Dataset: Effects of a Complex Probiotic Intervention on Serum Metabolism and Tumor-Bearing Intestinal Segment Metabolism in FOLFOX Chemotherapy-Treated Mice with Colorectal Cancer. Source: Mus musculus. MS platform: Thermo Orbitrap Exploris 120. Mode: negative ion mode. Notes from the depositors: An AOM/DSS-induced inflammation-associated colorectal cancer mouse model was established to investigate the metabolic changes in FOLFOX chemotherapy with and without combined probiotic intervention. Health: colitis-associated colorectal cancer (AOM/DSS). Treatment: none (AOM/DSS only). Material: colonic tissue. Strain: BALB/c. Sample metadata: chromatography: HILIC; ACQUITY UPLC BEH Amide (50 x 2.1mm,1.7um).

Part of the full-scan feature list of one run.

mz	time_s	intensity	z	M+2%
124.040	44	1.0e5	-	-
118.014	44	4.2e5	-	-
381.125	44	3.8e5	-	-
210.982	44	2.2e5	-	-
239.128	44	2.0e5	-	-
517.255	44	1.8e5	-	-
297.152	44	1.6e5	-	-
784.519	44	1.6e5	-	-
446.274	44	1.5e5	-	-
922.568	44	1.5e5	-	-
472.290	44	1.5e5	-	-
959.569	44	1.0e5	-	-
795.545	45	1.1e6	-	-
225.112	45	1.0e6	-	-
254.032	45	5.2e5	-	-
130.014	45	3.0e5	-	-
163.112	45	1.8e5	-	-
923.591	45	1.4e5	-	-
357.263	45	1.3e5	-	-
172.024	45	1.3e5	-	-
199.170	45	1.2e5	-	-
91.055	46	4.5e5	-	-
392.118	46	3.9e5	-	-
304.102	46	3.0e5	-	-
250.056	46	2.8e5	-	-
135.045	46	2.8e5	-	-
428.085	46	2.6e5	-	-
340.079	46	2.0e5	-	-
286.092	46	2.0e5	-	-
148.040	46	2.0e5	-	-
872.595	46	1.7e5	1	-
947.596	46	1.3e5	-	-
194.056	46	1.2e5	-	-
113.035	46	1.1e5	-	-
537.287	46	1.1e5	-	-
279.035	46	1.1e6	-	-
261.024	46	9.6e5	-	-
145.014	46	2.9e5	-	-
112.004	46	2.3e5	-	-
355.248	46	1.6e5	-	-
